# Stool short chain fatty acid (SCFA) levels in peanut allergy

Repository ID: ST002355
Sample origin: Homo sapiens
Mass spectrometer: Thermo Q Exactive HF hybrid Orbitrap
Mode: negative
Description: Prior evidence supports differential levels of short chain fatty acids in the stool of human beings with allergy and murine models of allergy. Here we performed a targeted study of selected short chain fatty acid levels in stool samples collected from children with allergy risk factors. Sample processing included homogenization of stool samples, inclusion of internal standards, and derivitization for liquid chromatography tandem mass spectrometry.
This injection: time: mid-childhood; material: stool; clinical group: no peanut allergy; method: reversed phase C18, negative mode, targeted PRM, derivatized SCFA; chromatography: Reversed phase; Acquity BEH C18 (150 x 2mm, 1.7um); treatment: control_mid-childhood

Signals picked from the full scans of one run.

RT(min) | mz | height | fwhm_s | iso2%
6.91 | 163.897 | 2.0e4 | 13 | -
6.91 | 243.947 | 1.2e4 | 3 | -
6.92 | 182.921 | 2.0e4 | 3 | -
6.92 | 187.039 | 1.5e4 | 2 | -
6.92 | 160.892 | 1.1e4 | 2 | -
6.92 | 292.873 | 1.1e4 | 2 | -
6.92 | 174.996 | 1.2e4 | 5 | -
6.92 | 205.867 | 1.8e4 | 7 | -
6.92 | 248.887 | 1.6e4 | 6 | -
6.92 | 159.981 | 1.6e4 | 14 | -
6.93 | 245.068 | 1.4e4 | 2 | -
6.93 | 175.025 | 2.4e4 | 48 | -
6.93 | 187.073 | 2.3e4 | 30 | -
6.93 | 180.052 | 1.8e4 | 6 | -
6.93 | 295.106 | 1.8e4 | 1 | -
6.93 | 197.046 | 1.6e4 | 1 | -
6.93 | 171.040 | 1.6e4 | 5 | -
6.93 | 209.079 | 1.6e4 | 3 | -
6.93 | 202.109 | 1.6e4 | 5 | -
6.93 | 249.089 | 1.5e4 | 3 | -
6.93 | 319.105 | 1.4e4 | 2 | -
6.93 | 294.121 | 1.4e4 | 1 | -
6.93 | 156.975 | 1.4e4 | 2 | -
6.93 | 307.116 | 1.3e4 | 2 | -
6.93 | 307.106 | 1.2e4 | 2 | -
6.93 | 278.116 | 1.2e4 | 2 | -
6.93 | 297.122 | 1.2e4 | 2 | -
6.94 | 203.844 | 1.4e4 | 2 | -
6.94 | 227.967 | 1.3e4 | 3 | -
6.95 | 167.836 | 3.5e4 | 13 | -
6.95 | 201.802 | 1.5e4 | 3 | -
6.95 | 257.914 | 1.2e4 | 1 | -
6.95 | 160.892 | 9.6e3 | 1 | -
6.95 | 189.923 | 1.3e4 | 1 | -
6.95 | 182.921 | 2.5e4 | 4 | -
6.96 | 199.921 | 1.3e4 | 4 | -
6.96 | 220.147 | 1.3e4 | 5 | -
6.97 | 183.088 | 2.1e4 | 21 | -
6.97 | 205.084 | 1.9e4 | 18 | -
6.97 | 321.122 | 1.7e4 | 5 | -
6.97 | 309.122 | 1.6e4 | 5 | -
6.97 | 162.049 | 1.6e4 | 4 | -
6.97 | 263.079 | 1.5e4 | 3 | -
6.97 | 172.072 | 1.5e4 | 3 | -
6.97 | 323.138 | 1.4e4 | 5 | -
6.97 | 213.078 | 5.1e4 | 2 | -
6.97 | 260.115 | 3.5e4 | 2 | -
6.97 | 197.083 | 2.5e4 | 15 | -
6.97 | 305.101 | 2.4e4 | 5 | -
6.97 | 188.066 | 2.3e4 | 7 | -
6.97 | 286.095 | 2.3e4 | 4 | -
6.97 | 281.116 | 2.3e4 | 5 | -
6.97 | 210.052 | 2.3e4 | 5 | -
6.97 | 342.132 | 2.1e4 | 1 | -
6.97 | 313.106 | 2.1e4 | 7 | -
6.97 | 284.090 | 2.1e4 | 21 | -
6.97 | 166.073 | 2.1e4 | 10 | -
6.97 | 272.116 | 2.1e4 | 5 | -
6.97 | 302.101 | 2.0e4 | 6 | -
6.97 | 208.063 | 2.0e4 | 18 | -
6.97 | 176.093 | 2.0e4 | 51 | -
6.97 | 167.065 | 1.8e4 | 16 | -
6.97 | 267.110 | 1.7e4 | 36 | -
6.97 | 209.104 | 1.7e4 | 12 | -
6.97 | 297.122 | 1.7e4 | 5 | -
6.97 | 232.120 | 1.7e4 | 3 | -
6.97 | 313.117 | 1.6e4 | 7 | -
6.97 | 206.093 | 1.6e4 | 3 | -
6.97 | 293.101 | 1.6e4 | 4 | -
6.97 | 173.066 | 1.6e4 | 1 | -
6.97 | 226.110 | 1.5e4 | 8 | -
6.97 | 327.133 | 1.5e4 | 2 | -
6.97 | 171.957 | 1.3e4 | 5 | -
6.98 | 184.051 | 1.9e4 | 4 | -
6.98 | 243.947 | 1.2e4 | 3 | -
6.99 | 163.897 | 2.0e4 | 4 | -
7.00 | 227.967 | 1.4e4 | 2 | -
7.00 | 189.923 | 1.2e4 | 2 | -
7.00 | 252.089 | 2.0e4 | 45 | -
7.00 | 163.941 | 1.9e4 | 2 | -
7.01 | 275.906 | 2.0e4 | 80 | -
7.01 | 178.081 | 1.9e4 | 23 | -
7.01 | 248.887 | 1.8e4 | 4 | -
7.01 | 251.995 | 2.1e4 | 18 | -
7.01 | 328.904 | 1.7e4 | 3 | -
7.02 | 288.937 | 2.6e4 | 131 | -
7.02 | 203.844 | 1.8e4 | 3 | -
7.02 | 217.092 | 1.9e4 | 9 | -
7.02 | 205.867 | 1.8e4 | 5 | -
7.03 | 217.865 | 4.8e4 | 70 | -
7.03 | 482.128 | 2.8e4 | 2 | -
7.03 | 289.937 | 1.9e4 | 4 | -
7.03 | 203.869 | 1.8e4 | 3 | -
7.03 | 268.880 | 1.3e4 | 2 | -
7.03 | 178.977 | 4.9e4 | 175 | -
7.03 | 309.995 | 4.6e4 | 4 | -
7.03 | 204.934 | 3.1e4 | 17 | -
7.03 | 226.995 | 2.1e4 | 6 | -
7.03 | 227.793 | 2.0e4 | 3 | -
7.03 | 170.870 | 1.9e4 | 4 | -
7.03 | 182.899 | 1.5e4 | 5 | -
7.03 | 187.073 | 2.9e4 | 8 | -
7.03 | 378.919 | 2.3e4 | 88 | -
7.03 | 205.966 | 1.9e4 | 55 | -
7.03 | 195.968 | 1.7e4 | 2 | -
7.03 | 191.931 | 1.7e4 | 3 | -
7.03 | 269.151 | 1.6e4 | 2 | -
7.04 | 327.085 | 4.2e4 | 5 | -
7.04 | 302.116 | 2.0e4 | 2 | -
7.04 | 300.902 | 2.0e4 | 67 | -
7.04 | 209.079 | 1.9e4 | 4 | -
7.04 | 311.993 | 4.2e4 | 6 | -
7.04 | 359.035 | 4.0e4 | 4 | -
7.04 | 182.921 | 3.5e4 | 3 | -
7.04 | 327.097 | 3.3e4 | 5 | -
7.04 | 170.943 | 3.2e4 | 182 | -
7.04 | 237.930 | 2.6e4 | 164 | -
7.04 | 198.117 | 2.2e4 | 4 | -
7.04 | 317.025 | 2.2e4 | 5 | -
7.04 | 354.032 | 1.8e4 | 4 | -
7.04 | 209.927 | 1.3e4 | 4 | -
7.05 | 282.100 | 4.7e4 | 6 | -
7.05 | 313.029 | 4.3e4 | 5 | -
7.05 | 170.098 | 2.6e4 | 5 | -
7.05 | 153.052 | 1.7e4 | 3 | -
7.06 | 297.137 | 4.5e4 | 5 | -
7.06 | 259.110 | 4.3e4 | 5 | -
7.06 | 339.966 | 4.3e4 | 5 | -
7.06 | 245.130 | 2.5e4 | 5 | -
7.06 | 305.001 | 2.1e4 | 4 | -
7.06 | 164.835 | 2.1e4 | 3 | -
7.06 | 330.132 | 2.5e4 | 8 | -
7.06 | 240.100 | 2.5e4 | 23 | -
7.06 | 250.078 | 2.0e4 | 5 | -
7.06 | 168.989 | 1.9e4 | 10 | -
7.06 | 194.068 | 5.0e4 | 3 | -
7.06 | 188.046 | 4.8e4 | 2 | -
7.06 | 242.068 | 4.7e4 | 2 | -
7.06 | 292.105 | 4.3e4 | 2 | -
7.06 | 297.111 | 3.7e4 | 4 | -
7.06 | 278.090 | 3.3e4 | 4 | -
7.06 | 174.030 | 3.2e4 | 6 | -
7.06 | 222.088 | 3.1e4 | 5 | -
7.06 | 234.063 | 3.1e4 | 3 | -
7.06 | 238.084 | 2.9e4 | 5 | -
7.06 | 245.104 | 2.6e4 | 2 | -
7.06 | 199.039 | 2.6e4 | 9 | -
7.06 | 347.998 | 2.5e4 | 6 | -
7.06 | 339.133 | 2.5e4 | 5 | -
7.06 | 153.049 | 2.5e4 | 10 | -
7.06 | 241.050 | 2.5e4 | 10 | -
7.06 | 206.076 | 2.3e4 | 3 | -
7.06 | 180.957 | 2.3e4 | 12 | -
7.06 | 179.065 | 2.2e4 | 9 | -
7.06 | 246.063 | 2.2e4 | 1 | -
7.06 | 205.084 | 2.2e4 | 2 | -
7.06 | 306.919 | 2.1e4 | 13 | -
7.06 | 165.030 | 2.1e4 | 2 | -
7.06 | 226.050 | 2.1e4 | 4 | -
7.06 | 278.126 | 2.1e4 | 1 | -
7.06 | 272.090 | 1.9e4 | 7 | -
7.06 | 205.109 | 1.9e4 | 5 | -
7.07 | 270.111 | 4.8e4 | 2 | -
7.07 | 301.106 | 4.7e4 | 1 | -
7.07 | 182.047 | 4.7e4 | 1 | -
7.07 | 238.094 | 4.6e4 | 3 | -
7.07 | 223.073 | 4.2e4 | 2 | -
7.07 | 328.117 | 4.2e4 | 4 | -
7.07 | 311.072 | 4.2e4 | 6 | -
7.07 | 161.011 | 4.1e4 | 6 | -
7.07 | 252.074 | 3.6e4 | 3 | -
7.07 | 325.117 | 3.2e4 | 8 | -
7.07 | 295.095 | 3.0e4 | 2 | -
7.07 | 313.106 | 3.0e4 | 3 | -
7.07 | 286.095 | 2.9e4 | 3 | -
7.07 | 195.067 | 2.9e4 | 9 | -
7.07 | 321.122 | 2.9e4 | 3 | -
7.07 | 272.079 | 2.9e4 | 7 | -
7.07 | 268.084 | 2.8e4 | 5 | -
7.07 | 309.122 | 2.7e4 | 3 | -
7.07 | 235.095 | 2.5e4 | 2 | -
7.07 | 284.090 | 2.4e4 | 8 | -
7.07 | 299.090 | 2.3e4 | 10 | -
7.07 | 192.060 | 2.3e4 | 18 | -
7.07 | 194.076 | 2.3e4 | 7 | -
7.07 | 314.137 | 2.2e4 | 2 | -
7.07 | 180.060 | 2.1e4 | 15 | -
7.07 | 186.043 | 2.0e4 | 7 | -
7.07 | 288.122 | 2.0e4 | 5 | -
7.07 | 290.090 | 2.0e4 | 1 | -
7.07 | 245.068 | 1.8e4 | 4 | -
7.07 | 304.117 | 1.8e4 | 2 | -
7.07 | 440.114 | 4.3e4 | 4 | -
7.07 | 210.052 | 2.7e4 | 2 | -
7.07 | 171.957 | 2.0e4 | 11 | -
7.08 | 248.075 | 4.6e4 | 6 | -
7.08 | 352.995 | 2.9e4 | 5 | -
7.08 | 199.047 | 1.7e4 | 7 | -
7.08 | 182.921 | 4.3e4 | 3 | -
7.08 | 422.185 | 3.0e4 | 2 | -
7.08 | 191.931 | 2.0e4 | 5 | -
7.09 | 320.024 | 2.4e4 | 5 | -
7.09 | 306.050 | 2.0e4 | 4 | -
7.09 | 162.893 | 1.9e4 | 16 | -
7.09 | 154.898 | 1.7e4 | 5 | -
7.09 | 243.065 | 1.6e4 | 2 | -
7.09 | 209.935 | 1.6e4 | 5 | -
7.10 | 420.983 | 2.6e4 | 5 | -
7.10 | 161.054 | 2.2e4 | 6 | -
7.10 | 209.104 | 2.1e4 | 6 | -
7.10 | 225.055 | 1.9e4 | 2 | -
7.10 | 187.039 | 1.8e4 | 7 | -
7.10 | 151.025 | 1.8e4 | 2 | -
7.10 | 184.051 | 1.7e4 | 1 | -
7.10 | 293.101 | 1.6e4 | 3 | -
7.10 | 276.060 | 4.3e4 | 5 | -
7.10 | 165.066 | 4.1e4 | 6 | -
7.10 | 365.884 | 3.1e4 | 165 | -
7.10 | 216.937 | 2.6e4 | 59 | -
7.10 | 190.014 | 1.5e4 | 2 | -
7.11 | 194.093 | 4.1e4 | 6 | -
7.11 | 259.001 | 2.8e4 | 55 | -
7.11 | 302.101 | 2.5e4 | 4 | -
7.11 | 175.026 | 2.0e4 | 4 | -
7.11 | 218.321 | 1.9e4 | 2 | -
7.11 | 223.729 | 1.8e4 | 1 | -
7.11 | 232.944 | 1.7e4 | 2 | -
7.11 | 327.132 | 1.6e4 | 5 | -
7.11 | 271.069 | 5.0e4 | 5 | -
7.11 | 244.985 | 2.8e4 | 48 | -
7.11 | 332.938 | 2.3e4 | 3 | -
7.11 | 304.964 | 2.2e4 | 5 | -
7.11 | 203.844 | 1.6e4 | 3 | -
7.12 | 182.921 | 3.0e4 | 2 | -
7.12 | 261.851 | 2.6e4 | 148 | -
7.12 | 174.886 | 2.8e4 | 191 | -
7.12 | 265.890 | 2.0e4 | 10 | -
7.12 | 289.937 | 2.0e4 | 14 | -
7.12 | 170.870 | 1.9e4 | 3 | -
7.12 | 294.870 | 1.7e4 | 9 | -
7.12 | 226.927 | 1.6e4 | 6 | -
7.12 | 226.994 | 1.5e4 | 6 | -
7.12 | 306.040 | 1.4e4 | 2 | -
7.12 | 194.076 | 1.7e4 | 5 | -
7.12 | 199.921 | 1.5e4 | 7 | -
7.12 | 189.923 | 1.4e4 | 2 | -
7.13 | 254.079 | 1.7e4 | 3 | -
7.13 | 314.137 | 1.6e4 | 3 | -
7.13 | 197.058 | 1.8e4 | 3 | -
7.13 | 323.138 | 1.6e4 | 3 | -
7.13 | 309.870 | 1.1e4 | 3 | -
7.14 | 257.819 | 3.7e4 | 11 | -
7.14 | 182.921 | 3.4e4 | 15 | -
7.14 | 265.911 | 2.2e4 | 39 | -
7.14 | 247.924 | 1.9e4 | 8 | -
7.14 | 182.899 | 1.5e4 | 8 | -
7.14 | 265.851 | 1.5e4 | 6 | -
7.14 | 174.996 | 1.2e4 | 3 | -
7.14 | 190.014 | 1.5e4 | 6 | -
7.15 | 169.833 | 2.1e4 | 9 | -
7.15 | 262.912 | 2.0e4 | 53 | -
7.15 | 163.897 | 1.8e4 | 7 | -
7.15 | 163.940 | 1.8e4 | 7 | -
7.15 | 154.927 | 1.8e4 | 9 | -
7.15 | 228.963 | 1.5e4 | 8 | -
7.15 | 164.835 | 1.5e4 | 3 | -
7.15 | 201.802 | 1.5e4 | 5 | -
7.16 | 316.094 | 4.3e4 | 5 | -
7.16 | 190.888 | 1.6e4 | 5 | -
7.16 | 313.106 | 2.2e4 | 3 | -
7.16 | 272.079 | 2.1e4 | 3 | -
7.16 | 314.101 | 1.8e4 | 4 | -
7.16 | 337.117 | 1.8e4 | 2 | -
7.16 | 172.072 | 1.7e4 | 1 | -
7.16 | 351.132 | 1.7e4 | 6 | -
7.16 | 283.106 | 1.6e4 | 3 | -
7.16 | 212.983 | 1.6e4 | 6 | -
7.16 | 187.073 | 2.9e4 | 8 | -
7.16 | 319.116 | 1.9e4 | 5 | -
7.16 | 167.065 | 1.6e4 | 2 | -
7.16 | 156.077 | 1.6e4 | 2 | -
7.16 | 278.116 | 1.6e4 | 2 | -
7.17 | 189.923 | 1.4e4 | 2 | -
7.17 | 191.930 | 1.4e4 | 3 | -
7.17 | 174.914 | 1.1e4 | 2 | -
7.17 | 154.923 | 1.4e4 | 3 | -
7.18 | 208.126 | 1.2e4 | 2 | -
7.18 | 209.935 | 1.1e4 | 1 | -
7.18 | 229.937 | 1.0e4 | 2 | -
7.19 | 170.870 | 1.1e4 | 1 | -
7.20 | 187.941 | 2.0e4 | 11 | -
7.20 | 227.966 | 1.4e4 | 5 | -
7.20 | 252.903 | 1.3e4 | 2 | -
7.20 | 268.880 | 1.3e4 | 8 | -
7.21 | 163.025 | 1.3e4 | 2 | -
7.22 | 319.080 | 1.9e4 | 4 | -
7.22 | 265.106 | 1.5e4 | 3 | -
7.22 | 290.090 | 2.7e4 | 7 | -
7.22 | 288.122 | 2.5e4 | 11 | -
7.22 | 165.030 | 2.3e4 | 23 | -
7.22 | 241.050 | 2.3e4 | 2 | -
7.22 | 224.058 | 2.2e4 | 6 | -
7.22 | 314.101 | 2.2e4 | 3 | -
7.22 | 268.084 | 2.1e4 | 2 | -
7.22 | 245.104 | 2.1e4 | 3 | -
7.22 | 254.090 | 2.1e4 | 11 | -
7.22 | 293.101 | 2.1e4 | 6 | -
7.22 | 251.115 | 2.0e4 | 5 | -
7.22 | 205.084 | 2.0e4 | 7 | -
7.22 | 314.137 | 2.0e4 | 3 | -
7.22 | 259.084 | 2.0e4 | 2 | -
7.22 | 206.076 | 2.0e4 | 3 | -
7.22 | 205.109 | 2.0e4 | 5 | -
7.22 | 268.105 | 1.9e4 | 4 | -
7.22 | 331.116 | 1.8e4 | 2 | -
7.22 | 180.052 | 1.8e4 | 6 | -
7.22 | 335.138 | 1.8e4 | 1 | -
7.22 | 277.094 | 1.8e4 | 2 | -
7.22 | 184.051 | 1.7e4 | 2 | -
7.22 | 255.110 | 1.7e4 | 2 | -
7.22 | 235.074 | 1.7e4 | 3 | -
7.22 | 199.083 | 1.6e4 | 2 | -
7.22 | 205.867 | 1.6e4 | 5 | -
7.22 | 161.056 | 1.5e4 | 1 | -
7.22 | 296.090 | 1.5e4 | 2 | -
7.22 | 276.100 | 1.4e4 | 2 | -
7.23 | 246.063 | 2.3e4 | 2 | -
7.23 | 154.898 | 1.5e4 | 5 | -
7.23 | 442.148 | 1.5e4 | 3 | -
7.24 | 213.063 | 1.9e4 | 7 | -
7.24 | 269.089 | 1.6e4 | 3 | -
7.24 | 167.836 | 3.1e4 | 9 | -
7.25 | 328.904 | 1.3e4 | 1 | -
7.25 | 287.045 | 1.1e4 | 1 | -
7.26 | 187.072 | 2.8e4 | 11 | -
7.26 | 305.101 | 2.6e4 | 27 | -
7.26 | 228.099 | 1.9e4 | 9 | -
7.26 | 296.090 | 1.9e4 | 2 | -
7.26 | 163.026 | 1.8e4 | 2 | -
7.26 | 278.126 | 1.7e4 | 2 | -
7.26 | 161.056 | 1.7e4 | 2 | -
7.26 | 294.121 | 1.7e4 | 4 | -
7.26 | 217.092 | 1.7e4 | 5 | -
7.26 | 173.065 | 1.5e4 | 10 | -
7.26 | 293.126 | 1.5e4 | 5 | -
7.26 | 240.074 | 1.5e4 | 7 | -
7.26 | 217.109 | 1.4e4 | 5 | -
7.27 | 186.067 | 4.3e4 | 2 | -
7.27 | 197.058 | 2.3e4 | 5 | -
7.27 | 197.046 | 2.3e4 | 5 | -
7.27 | 242.079 | 2.1e4 | 8 | -
7.27 | 267.110 | 2.1e4 | 6 | -
7.27 | 214.109 | 2.1e4 | 10 | -
7.27 | 283.106 | 2.0e4 | 13 | -
7.27 | 225.078 | 2.0e4 | 5 | -
7.27 | 264.074 | 2.0e4 | 26 | -
7.27 | 342.132 | 1.9e4 | 5 | -
7.27 | 327.133 | 1.9e4 | 4 | -
7.27 | 194.076 | 1.9e4 | 7 | -
7.27 | 337.117 | 1.8e4 | 4 | -
7.27 | 212.983 | 1.8e4 | 5 | -
7.27 | 313.117 | 1.8e4 | 4 | -
7.27 | 187.039 | 1.7e4 | 2 | -
7.27 | 268.084 | 1.7e4 | 3 | -
7.27 | 153.049 | 1.6e4 | 14 | -
7.27 | 171.040 | 1.5e4 | 12 | -
7.27 | 307.106 | 1.4e4 | 2 | -
7.27 | 174.030 | 3.4e4 | 4 | -
7.27 | 321.122 | 2.6e4 | 5 | -
7.27 | 286.095 | 2.5e4 | 19 | -
7.27 | 319.116 | 2.5e4 | 9 | -
7.27 | 162.049 | 2.4e4 | 27 | -
7.27 | 314.101 | 2.2e4 | 19 | -
7.27 | 226.110 | 2.1e4 | 8 | -
7.27 | 251.090 | 2.0e4 | 1 | -
7.27 | 156.077 | 2.0e4 | 2 | -
7.27 | 278.116 | 1.9e4 | 23 | -
7.27 | 172.072 | 1.8e4 | 4 | -
7.27 | 171.957 | 1.7e4 | 2 | -
7.27 | 206.093 | 1.7e4 | 11 | -
7.27 | 202.109 | 1.6e4 | 5 | -
7.27 | 251.995 | 1.6e4 | 4 | -
7.27 | 254.116 | 1.5e4 | 3 | -
7.28 | 236.115 | 1.7e4 | 4 | -
7.28 | 226.927 | 1.3e4 | 5 | -
7.28 | 307.856 | 1.7e4 | 1 | -
7.29 | 170.870 | 1.9e4 | 1 | -
7.29 | 265.890 | 1.6e4 | 1 | -
7.29 | 169.833 | 2.5e4 | 11 | -
7.29 | 275.906 | 1.9e4 | 17 | -
7.31 | 321.122 | 1.9e4 | 6 | -
7.31 | 294.121 | 1.7e4 | 4 | -
7.31 | 276.100 | 1.3e4 | 2 | -
7.31 | 273.017 | 1.2e4 | 4 | -
7.31 | 295.095 | 2.4e4 | 3 | -
7.31 | 174.030 | 2.2e4 | 3 | -
7.31 | 243.947 | 1.3e4 | 2 | -
7.32 | 154.927 | 1.6e4 | 4 | -
7.33 | 187.941 | 1.8e4 | 27 | -
7.33 | 228.052 | 1.8e4 | 6 | -
